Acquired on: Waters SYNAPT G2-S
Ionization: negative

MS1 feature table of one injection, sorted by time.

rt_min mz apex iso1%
11.56 224.998 2.7e2 -
11.56 798.789 2.3e2 -
11.56 752.720 2.2e2 -
11.56 754.711 1.9e2 -
11.56 386.932 1.4e2 -
11.61 381.226 9.8e2 27
11.61 486.860 5.9e2 -
11.61 814.755 4.2e2 -
11.61 790.755 4.0e2 -
11.61 209.079 3.5e2 -
11.61 845.669 1.9e2 -
11.69 432.851 7.4e2 -
11.69 806.729 4.0e2 -
11.69 485.863 3.5e2 -
11.69 516.801 3.0e2 -
11.69 764.788 2.9e2 -
11.69 825.795 1.9e2 -
11.69 728.716 1.7e2 -
11.69 145.050 1.6e2 -
11.75 652.769 5.7e2 -
11.75 612.807 3.8e2 -
11.75 804.736 3.4e2 -
11.75 796.689 3.1e2 -
11.75 349.899 2.6e2 -
11.75 180.922 2.2e2 -
11.75 684.732 2.1e2 -
11.75 840.719 2.0e2 -
11.75 832.776 1.5e2 -
11.83 762.744 5.6e2 -
11.83 642.753 5.4e2 -
11.83 128.035 2.9e2 -
11.83 233.969 2.1e2 -
11.83 434.850 2.0e2 -
11.83 843.732 1.9e2 -
11.83 114.990 1.6e2 -
11.83 206.988 1.3e2 -
11.89 279.161 5.4e2 -
11.89 820.695 5.4e2 -
11.89 544.816 3.5e2 -
11.89 602.771 2.8e2 -
11.89 805.727 2.3e2 -
11.89 706.781 2.3e2 -
11.89 767.748 2.3e2 -
11.89 182.919 2.2e2 -
11.89 596.826 2.2e2 -
11.89 637.817 2.0e2 -
11.89 327.122 1.8e2 -
11.89 417.879 1.7e2 -
11.89 812.664 1.4e2 -
11.94 254.903 5.6e2 -
11.94 318.949 2.6e2 -
11.94 225.953 2.1e2 -
11.94 846.721 2.0e2 -
11.94 191.054 1.9e2 -
11.94 376.898 1.9e2 -
11.94 313.165 1.7e2 -
12.02 516.809 4.5e2 -
12.02 826.787 3.5e2 -
12.02 815.758 3.3e2 -
12.02 702.705 1.7e2 -
12.08 292.983 5.3e2 -
12.08 492.804 2.6e2 -
12.08 384.187 2.5e2 -
12.08 780.765 2.1e2 -
12.08 818.759 2.0e2 -
12.16 848.706 3.9e2 -
12.16 670.759 2.9e2 -
12.16 773.771 2.2e2 -
12.16 257.048 1.9e2 -
12.16 294.176 1.3e2 -
12.22 389.156 7.8e2 -
12.22 730.801 3.0e2 -
12.22 570.824 2.6e2 -
12.22 137.024 2.2e2 -
12.22 831.728 2.1e2 -
12.22 817.729 1.6e2 -
12.30 364.863 4.9e2 -
12.30 263.875 3.4e2 -
12.30 353.195 2.7e2 -
12.30 236.958 2.5e2 -
12.30 794.768 2.3e2 -
12.30 444.929 2.3e2 -
12.30 190.927 2.0e2 -
12.35 794.692 4.3e2 -
12.35 138.019 4.2e2 -
12.35 338.863 3.6e2 -
12.35 418.871 3.0e2 -
12.35 501.843 2.0e2 -
12.35 770.735 1.7e2 -
12.35 810.663 1.2e2 -
12.41 804.722 9.6e2 -
12.41 558.791 4.8e2 -
12.41 792.749 1.9e2 -
12.41 136.862 1.8e2 -
12.41 744.682 1.6e2 -
12.49 180.923 3.1e2 -
12.49 644.750 2.9e2 -
12.49 233.971 2.8e2 -
12.49 660.723 1.8e2 -
12.49 134.062 1.6e2 -
12.55 271.061 4.1e2 -
12.55 822.747 2.1e2 -
12.55 819.728 2.0e2 -
12.63 425.250 4.2e2 -
12.63 179.054 3.7e2 -
12.63 600.772 3.7e2 -
12.63 773.789 3.6e2 -
12.63 689.829 2.8e2 -
12.63 311.199 2.4e2 -
12.63 585.802 2.2e2 -
12.63 233.154 2.2e2 -
12.63 569.821 2.1e2 -
12.63 836.681 2.1e2 -
12.63 294.179 1.9e2 -
12.68 213.014 8.3e2 -
12.68 628.776 4.8e2 -
12.68 395.123 2.6e2 -
12.68 225.955 2.3e2 -
12.68 278.969 2.2e2 -
12.68 531.095 2.0e2 -
12.68 133.051 2.0e2 -
12.68 501.853 2.0e2 -
12.68 134.046 1.6e2 -
12.76 379.150 1.6e3 28
12.76 279.160 1.3e3 -
12.76 830.731 7.5e2 -
12.76 220.953 3.7e2 -
12.76 628.770 3.3e2 -
12.76 491.349 2.9e2 -
12.76 737.742 2.1e2 -
12.76 308.956 2.0e2 -
12.82 321.205 1.0e3 -
12.82 157.011 7.5e2 -
12.82 502.834 4.4e2 -
12.82 151.012 3.7e2 -
12.82 789.752 3.5e2 -
12.82 560.791 3.2e2 -
12.82 282.903 2.6e2 -
12.82 340.860 1.8e2 -
12.88 351.215 6.2e2 -
12.88 738.735 5.1e2 -
12.88 213.036 4.8e2 -
12.88 847.713 2.8e2 -
12.88 353.209 2.5e2 -
12.88 144.045 2.0e2 -
12.96 322.889 8.4e2 -
12.96 642.748 4.7e2 -
12.96 422.822 3.3e2 -
12.96 265.902 3.0e2 -
12.96 401.910 2.4e2 -
12.96 244.974 2.3e2 -
12.96 444.926 2.0e2 -
13.01 574.763 3.1e2 -
13.01 135.972 2.6e2 -
13.01 821.714 1.7e2 -
13.09 136.891 1.3e3 -
13.09 428.955 2.5e2 -
13.15 706.788 7.5e2 -
13.15 280.899 6.4e2 -
13.15 406.848 4.7e2 -
13.15 417.891 2.5e2 -
13.15 349.906 2.3e2 -
13.23 804.725 2.0e3 22
13.23 652.779 1.8e3 -
13.23 129.975 1.2e3 -
13.23 432.848 1.1e3 -
13.23 486.862 1.0e3 -
13.23 638.808 9.8e2 -
13.23 570.819 9.0e2 -
13.23 516.808 7.3e2 -
13.23 280.905 7.1e2 -
13.23 128.959 7.0e2 -
13.23 710.736 6.8e2 -
13.23 350.890 5.2e2 -
13.23 586.795 4.6e2 -
13.23 806.711 4.2e2 -
13.23 836.669 4.1e2 -
13.23 822.701 4.0e2 -
13.23 726.708 3.5e2 -
13.23 239.065 3.0e2 -
13.23 307.190 2.6e2 -
13.29 500.835 2.1e3 -
13.29 306.916 1.8e3 -
13.29 762.750 1.6e3 -
13.29 584.795 1.5e3 -
13.29 736.740 1.4e3 -
13.29 334.917 1.3e3 -
13.29 196.945 1.1e3 -
13.29 689.823 1.1e3 -
13.29 690.818 1.1e3 -
13.29 402.903 1.1e3 -
13.29 390.875 1.1e3 -
13.29 757.809 9.0e2 -
13.29 374.902 8.5e2 -
13.29 542.818 7.7e2 -
13.29 815.757 7.7e2 -
13.29 832.733 7.6e2 -
13.29 849.755 6.1e2 -
13.29 145.924 5.4e2 -
13.29 748.771 5.1e2 -
